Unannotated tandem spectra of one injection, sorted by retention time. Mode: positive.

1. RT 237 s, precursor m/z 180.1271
HIGH | 81.076 / 98.000 / 114.997 / 134.014 / 160.037 / 164.028 / 169.124 / 171.033 / 174.051 / 177.039

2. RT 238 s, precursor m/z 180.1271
HIGH | 81.079 / 91.063 / 95.095 / 119.023 / 128.007 / 146.015 / 155.041 / 169.127 / 173.053 / 178.127

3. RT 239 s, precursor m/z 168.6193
HIGH | 84.975 / 86.962 / 91.064 / 96.075 / 100.082 / 109.998 / 116.007 / 124.016 / 141.032 / 156.873

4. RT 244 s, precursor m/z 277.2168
HIGH | 79.063 / 81.077 / 83.093 / 95.092
MID | 93.077 / 107.091 / 109.108 / 133.105 / 245.232 / 263.242

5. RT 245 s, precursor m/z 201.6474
HIGH | 86.105 / 92.032 / 164.028 / 169.809 / 174.053 / 177.043 / 179.134 / 188.141
MID | 82.026 / 97.996

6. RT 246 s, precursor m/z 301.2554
HIGH | 91.062 / 93.075 / 95.090 / 116.006 / 154.947 / 179.135 / 184.068 / 190.973 / 256.122 / 301.256

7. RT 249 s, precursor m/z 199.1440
HIGH | 96.032 / 101.000 / 119.009 / 139.015 / 141.022 / 152.030 / 158.031 / 170.128 / 178.811 / 184.932

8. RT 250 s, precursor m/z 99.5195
HIGH | 97.018
MID | 88.009 / 88.030 / 89.011 / 89.958 / 92.953 / 93.955 / 94.949 / 98.014

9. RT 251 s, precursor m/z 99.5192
HIGH | 88.014 / 97.016
MID | 74.946 / 79.027 / 97.997 / 98.017

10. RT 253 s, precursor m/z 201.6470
HIGH | 110.034 / 114.090 / 123.086 / 124.014 / 128.008 / 162.049 / 175.897 / 179.135 / 181.192 / 188.142

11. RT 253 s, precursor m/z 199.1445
HIGH | 116.001 / 128.007 / 130.123 / 130.947 / 169.071 / 174.977 / 175.128 / 178.119 / 194.074 / 196.069

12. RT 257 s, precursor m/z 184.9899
HIGH | 116.978
MID | 83.096 / 84.088 / 102.965 / 117.988 / 118.957 / 126.973 / 127.976 / 128.061

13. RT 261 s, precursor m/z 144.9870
HIGH | 121.973
MID | 76.939 / 84.963 / 102.980 / 117.988 / 120.987 / 123.969 / 131.971

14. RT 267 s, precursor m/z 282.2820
HIGH | 79.062 / 81.077 / 83.093 / 91.062 / 93.076 / 95.091 / 97.073 / 107.091 / 282.282
MID | 247.244

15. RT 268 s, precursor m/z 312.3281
HIGH | 312.330
MID | 85.110 / 88.084 / 93.077 / 111.091 / 142.054 / 153.168 / 245.185 / 252.276 / 310.316

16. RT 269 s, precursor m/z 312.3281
HIGH | 81.075 / 312.328
MID | 83.054 / 88.083 / 92.068 / 133.006 / 142.131 / 270.285 / 293.286 / 310.307

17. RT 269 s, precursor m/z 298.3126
HIGH | 298.313
MID | 83.093 / 145.104 / 147.115 / 179.118 / 184.088 / 228.027 / 231.054 / 233.894 / 256.259

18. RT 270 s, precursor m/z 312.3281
HIGH | 312.327
MID | 81.076 / 83.088 / 88.083 / 97.979 / 105.988 / 114.097 / 120.003 / 270.273 / 310.312

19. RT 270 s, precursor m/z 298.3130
HIGH | 298.312
MID | 79.058 / 81.077 / 88.072 / 93.076 / 130.127 / 169.039 / 247.001 / 256.261 / 257.263

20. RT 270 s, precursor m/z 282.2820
HIGH | 79.061 / 81.077 / 83.093 / 93.077 / 95.092 / 282.281
MID | 86.068 / 97.108 / 107.091 / 109.107

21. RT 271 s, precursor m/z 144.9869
HIGH | 121.971
MID | 100.118 / 105.075 / 117.986 / 121.947 / 122.043 / 123.969 / 128.140 / 131.963 / 133.965

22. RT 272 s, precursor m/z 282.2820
HIGH | 79.061 / 81.077 / 83.093 / 86.067 / 93.078 / 95.093 / 97.071 / 105.078 / 109.109 / 247.243

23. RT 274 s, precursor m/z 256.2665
HIGH | 256.266
MID | 81.076 / 95.090 / 102.098 / 110.115 / 128.150 / 135.050 / 137.931 / 158.162 / 238.253

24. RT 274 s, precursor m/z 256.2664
HIGH | 256.265
MID | 83.073 / 88.081 / 112.119 / 118.973 / 145.072 / 153.071 / 168.048 / 186.068
LOW | 83.092

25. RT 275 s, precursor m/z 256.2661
HIGH | 256.268
MID | 84.087 / 88.082 / 102.096 / 113.033 / 116.117 / 135.121 / 168.079 / 195.226 / 252.955

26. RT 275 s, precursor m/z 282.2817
HIGH | 79.061 / 81.077 / 83.092 / 86.067 / 93.076 / 95.091 / 97.071 / 100.085 / 107.092 / 139.117

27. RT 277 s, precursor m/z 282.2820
HIGH | 79.062 / 81.078 / 83.092 / 93.077 / 95.092 / 97.108 / 282.285
MID | 97.072 / 109.106 / 247.244

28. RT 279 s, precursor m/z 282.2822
HIGH | 79.062 / 81.077 / 83.093 / 93.077 / 95.093 / 100.082 / 247.242 / 282.282
MID | 135.121 / 265.254

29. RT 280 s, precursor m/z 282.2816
HIGH | 79.062 / 81.077 / 83.057 / 83.093 / 93.076 / 95.091 / 109.108 / 282.282
MID | 86.067 / 107.091

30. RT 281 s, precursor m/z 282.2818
HIGH | 79.062 / 81.077 / 83.093 / 95.094 / 97.109 / 107.091 / 121.107 / 282.283
MID | 93.077 / 109.106

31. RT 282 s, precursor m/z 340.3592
HIGH | 88.083 / 340.360
MID | 91.041 / 109.069 / 116.113 / 145.103 / 149.128 / 200.058 / 303.307 / 338.340

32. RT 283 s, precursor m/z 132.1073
HIGH | 86.104 / 97.015 / 98.010 / 106.021 / 107.019 / 115.968
MID | 74.946 / 79.004 / 88.011 / 117.967

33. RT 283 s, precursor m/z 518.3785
HIGH | 249.070 / 305.131 / 361.195 / 417.258
MID | 147.122 / 173.041 / 250.072 / 362.197 / 418.266 / 473.321

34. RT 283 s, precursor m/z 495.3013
HIGH | 495.296
MID | 105.074 / 125.012 / 191.043 / 196.022 / 215.068 / 270.292 / 322.875 / 363.182 / 410.838

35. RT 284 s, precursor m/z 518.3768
HIGH | 249.070 / 305.132 / 361.194
MID | 147.122 / 173.042 / 250.075 / 306.136 / 362.198 / 417.258 / 473.321

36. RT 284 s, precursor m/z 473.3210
HIGH | 249.069 / 305.134 / 361.197
MID | 105.077 / 147.124 / 173.042 / 250.074 / 362.197 / 417.251 / 471.337

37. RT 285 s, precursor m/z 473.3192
HIGH | 249.070 / 305.127 / 361.193 / 417.264
MID | 91.063 / 135.003 / 147.121 / 306.137 / 362.197 / 471.334

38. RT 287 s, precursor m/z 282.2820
HIGH | 79.062 / 81.077 / 83.093 / 86.066 / 93.077 / 95.092 / 107.092 / 282.278
MID | 121.108 / 149.135

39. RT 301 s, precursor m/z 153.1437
HIGH | 153.145
MID | 93.050 / 96.087 / 98.086 / 125.110 / 134.105 / 136.066 / 151.016

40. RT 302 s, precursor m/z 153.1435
HIGH | 153.142
MID | 96.088

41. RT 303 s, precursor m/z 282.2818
HIGH | 79.062 / 81.077 / 83.093 / 86.068 / 93.078
MID | 84.089 / 100.083 / 114.097 / 114.134 / 128.115

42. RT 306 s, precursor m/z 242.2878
HIGH | 129.053 / 242.290
MID | 111.040 / 113.022 / 113.070 / 128.038 / 133.023 / 145.049 / 147.039 / 223.165

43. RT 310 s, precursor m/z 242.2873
HIGH | 129.054 / 242.288
MID | 111.038 / 113.023 / 123.957 / 131.051 / 145.061 / 147.045 / 160.102 / 205.129

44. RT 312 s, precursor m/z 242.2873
HIGH | 145.047 / 242.287
MID | 85.111 / 95.020 / 129.052 / 130.945 / 148.065 / 153.060 / 207.032 / 221.019

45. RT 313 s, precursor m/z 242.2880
HIGH | 129.055 / 242.288
MID | 85.087 / 113.026 / 129.034 / 131.046 / 182.073 / 202.095 / 210.098
LOW | 168.984

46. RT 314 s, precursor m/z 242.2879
HIGH | 129.054 / 242.290
MID | 96.013 / 111.022 / 113.024 / 127.041 / 145.049 / 147.045 / 172.088 / 200.101

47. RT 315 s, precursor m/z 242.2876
HIGH | 129.055 / 242.287
MID | 77.011 / 113.026 / 131.032 / 131.050 / 136.055 / 145.046 / 155.058 / 225.143

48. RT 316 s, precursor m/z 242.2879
HIGH | 129.053 / 242.288
MID | 85.097 / 95.009 / 111.045 / 114.020 / 129.027 / 130.060 / 196.136 / 207.134

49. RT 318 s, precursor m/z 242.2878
HIGH | 242.287
MID | 85.110 / 111.043 / 113.023 / 114.020 / 129.052 / 133.025 / 145.048 / 147.110 / 225.164

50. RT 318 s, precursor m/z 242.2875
HIGH | 129.052 / 242.289
MID | 111.046 / 113.003 / 113.022 / 145.049 / 147.044 / 169.083 / 224.165
LOW | 131.091

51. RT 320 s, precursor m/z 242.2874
HIGH | 129.053 / 242.288
MID | 115.027 / 141.171 / 145.046 / 147.043 / 147.091 / 168.057 / 185.078 / 207.135

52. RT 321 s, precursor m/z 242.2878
HIGH | 113.023 / 242.286
MID | 77.014 / 111.046 / 129.054 / 131.033 / 133.027 / 145.046 / 162.986 / 170.077

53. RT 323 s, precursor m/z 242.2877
HIGH | 242.287
MID | 77.014 / 85.107 / 95.014 / 113.023 / 129.056 / 130.055 / 140.007 / 154.083 / 223.166

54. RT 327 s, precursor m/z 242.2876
HIGH | 129.052 / 242.286
MID | 85.105 / 113.025 / 120.096 / 130.051 / 131.031 / 149.030 / 223.161 / 224.163

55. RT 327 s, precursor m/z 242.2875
HIGH | 129.053 / 242.288
MID | 111.044 / 115.017 / 115.029 / 130.055 / 131.030 / 145.049 / 147.042 / 184.093

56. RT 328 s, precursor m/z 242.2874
HIGH | 242.290
MID | 83.095 / 129.052 / 130.053 / 131.031 / 132.076 / 145.047 / 178.103 / 199.230 / 223.167

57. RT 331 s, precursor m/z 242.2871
HIGH | 242.288
MID | 85.110 / 113.024 / 115.016 / 128.048 / 129.055 / 130.035 / 130.052 / 145.047 / 223.168

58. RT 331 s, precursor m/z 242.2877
HIGH | 242.288
MID | 85.108 / 92.059 / 113.020 / 129.031 / 129.055 / 131.032 / 169.081 / 223.162 / 225.142

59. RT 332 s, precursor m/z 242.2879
HIGH | 242.288
MID | 85.107 / 113.021 / 127.037 / 129.055 / 130.051 / 131.033 / 145.053 / 225.146
LOW | 111.045

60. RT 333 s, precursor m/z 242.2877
HIGH | 242.287
MID | 82.059 / 111.045 / 129.054 / 147.045
LOW | 113.031 / 115.018 / 131.033 / 177.095 / 223.156

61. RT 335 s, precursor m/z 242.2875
HIGH | 129.053 / 242.286
MID | 95.017 / 111.043 / 113.014 / 148.034 / 155.051 / 208.138 / 223.165 / 226.905

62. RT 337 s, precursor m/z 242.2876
HIGH | 129.053 / 242.287
MID | 77.014 / 95.024 / 100.115 / 113.023 / 131.028 / 183.104 / 207.138 / 225.148

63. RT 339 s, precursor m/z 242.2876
HIGH | 129.054 / 242.287
MID | 111.044 / 113.023 / 130.053 / 145.051 / 165.062 / 186.080 / 197.082 / 223.164

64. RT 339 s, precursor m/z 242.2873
HIGH | 242.288
MID | 96.038 / 111.041 / 112.060 / 116.019 / 129.052 / 131.035 / 131.051 / 137.059 / 154.071

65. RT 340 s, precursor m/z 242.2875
HIGH | 129.053 / 242.289
MID | 95.009 / 98.996 / 113.023 / 114.021 / 131.038 / 138.078 / 147.044 / 168.076

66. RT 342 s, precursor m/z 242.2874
HIGH | 129.054 / 242.286
MID | 84.086 / 85.112 / 113.019 / 115.017 / 124.095 / 131.029 / 145.049 / 222.096

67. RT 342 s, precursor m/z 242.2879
HIGH | 129.052 / 242.286
MID | 111.044 / 113.022 / 131.029 / 142.063 / 145.051 / 147.043 / 150.069 / 172.077

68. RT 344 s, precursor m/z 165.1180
HIGH | 124.092
MID | 81.058 / 83.064 / 84.051 / 91.064 / 107.067 / 108.053 / 120.090 / 121.056

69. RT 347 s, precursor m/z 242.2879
HIGH | 242.289
MID | 76.030 / 77.016 / 85.107 / 129.053 / 133.028 / 145.049 / 182.059 / 186.072 / 227.141

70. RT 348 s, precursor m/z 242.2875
HIGH | 129.054 / 242.290
MID | 77.012 / 95.012 / 111.043 / 113.022 / 145.047 / 146.049 / 147.046 / 203.138

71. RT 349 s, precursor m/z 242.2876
HIGH | 242.289
MID | 95.024 / 113.021 / 114.017 / 120.087 / 129.053 / 145.048 / 147.050 / 201.142 / 223.169

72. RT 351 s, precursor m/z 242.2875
HIGH | 242.288
MID | 85.109 / 111.041 / 113.022 / 115.017 / 129.055 / 134.027 / 145.049 / 147.044 / 193.121

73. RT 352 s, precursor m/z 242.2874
HIGH | 129.052 / 242.289
MID | 95.013 / 111.041 / 114.022 / 120.035 / 131.030 / 133.080 / 147.045 / 215.138

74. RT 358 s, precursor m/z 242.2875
HIGH | 242.289
MID | 85.107 / 97.027 / 111.039 / 113.023 / 114.026 / 128.071 / 129.053 / 145.047 / 164.072

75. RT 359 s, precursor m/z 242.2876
HIGH | 242.289
MID | 77.013 / 85.107 / 113.023 / 115.019 / 129.052 / 145.047 / 168.157 / 223.139 / 227.136

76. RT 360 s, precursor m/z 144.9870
HIGH | 121.971
MID | 123.969 / 131.967
LOW | 122.132

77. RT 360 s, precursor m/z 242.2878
HIGH | 129.054 / 242.287
MID | 77.010 / 113.024 / 115.025 / 130.059 / 131.034 / 135.098 / 155.073 / 173.121

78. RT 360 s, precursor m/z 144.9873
HIGH | 121.972
MID | 100.120 / 121.951 / 123.969 / 131.965
LOW | 122.971

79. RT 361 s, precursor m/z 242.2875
HIGH | 129.053 / 242.288
MID | 85.105 / 111.044 / 113.020 / 130.062 / 133.030 / 145.049 / 207.139 / 210.119

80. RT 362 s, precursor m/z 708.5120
HIGH | 251.053 / 327.081 / 383.141 / 439.201 / 495.265 / 551.330 / 607.399 / 608.393 / 663.455
MID | 496.276

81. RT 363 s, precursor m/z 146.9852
HIGH | 123.971
MID | 86.104 / 100.955 / 101.094 / 105.956 / 110.944 / 121.976 / 124.971 / 133.964
LOW | 120.945

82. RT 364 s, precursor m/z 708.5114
HIGH | 327.081 / 383.140 / 439.206 / 495.267 / 551.333 / 607.392
MID | 251.049 / 496.273 / 552.337 / 663.451

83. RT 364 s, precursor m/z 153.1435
HIGH | 153.142
MID | 79.063 / 96.086 / 124.099 / 125.114

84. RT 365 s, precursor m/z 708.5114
HIGH | 327.082 / 383.142 / 439.204 / 495.269 / 551.328 / 607.394
MID | 147.122 / 251.050 / 440.208 / 608.401

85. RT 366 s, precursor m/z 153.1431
HIGH | 153.143
MID | 74.898 / 125.117 / 127.122

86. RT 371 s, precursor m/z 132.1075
HIGH | 97.017 / 106.021 / 107.018
MID | 88.011 / 89.011 / 92.954 / 98.013 / 99.015 / 115.970 / 117.963

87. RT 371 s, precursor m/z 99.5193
HIGH | 88.011 / 97.016 / 98.015
MID | 74.945 / 89.007 / 92.955 / 94.949 / 95.016

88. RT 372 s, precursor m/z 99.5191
HIGH | 88.011 / 97.017
MID | 74.943 / 79.006 / 89.010 / 92.957 / 93.006 / 93.950 / 98.015
LOW | 76.939

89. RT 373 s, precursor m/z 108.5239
HIGH | 97.016 / 106.020
MID | 78.989 / 84.011 / 88.013 / 98.015 / 102.962 / 105.019

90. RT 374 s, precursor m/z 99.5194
HIGH | 88.011 / 97.016
MID | 74.945 / 89.009 / 92.954 / 98.015
LOW | 76.940

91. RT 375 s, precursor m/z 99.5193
HIGH | 88.011 / 97.016
MID | 74.943 / 80.006 / 88.032 / 88.992 / 92.956 / 98.014
LOW | 84.007 / 94.957

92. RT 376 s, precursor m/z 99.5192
HIGH | 88.010 / 97.016
MID | 74.946 / 89.009 / 92.955 / 93.964 / 94.949 / 98.018

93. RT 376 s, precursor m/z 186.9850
HIGH | 118.972 / 119.981
MID | 84.967 / 95.959 / 102.980 / 120.972 / 128.962 / 134.967 / 136.982 / 170.969

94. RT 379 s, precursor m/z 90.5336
HIGH | 77.025 / 79.028 / 84.966 / 88.030

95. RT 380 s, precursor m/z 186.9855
HIGH | 118.973
MID | 84.963 / 85.966 / 95.958 / 100.977 / 104.949 / 117.983 / 119.982 / 132.935 / 160.965

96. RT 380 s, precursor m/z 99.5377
HIGH | 88.012 / 97.016
MID | 74.946 / 79.005 / 87.995 / 88.030 / 89.027 / 96.014 / 98.014
LOW | 89.011

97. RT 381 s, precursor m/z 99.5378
HIGH | 96.015 / 97.016
MID | 74.945 / 75.026 / 79.010 / 88.013 / 88.033 / 92.953 / 97.039 / 98.014

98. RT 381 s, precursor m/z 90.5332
HIGH | 79.027 / 87.011 / 88.031

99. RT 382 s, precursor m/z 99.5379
HIGH | 87.010 / 96.017 / 97.017
MID | 74.947 / 74.986 / 79.026 / 88.010 / 88.029 / 90.955 / 97.037

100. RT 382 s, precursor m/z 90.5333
HIGH | 79.019 / 86.027 / 88.009 / 88.031

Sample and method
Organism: Mus musculus
Mass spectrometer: impact
Material: ear tissue, lesion-adjacent edge or matched edge
Time: 8 weeks post-infection
Extract: aqueous (50% methanol)
Treatment: uninfected control
Data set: Leishmania major ear infection Apr 2017
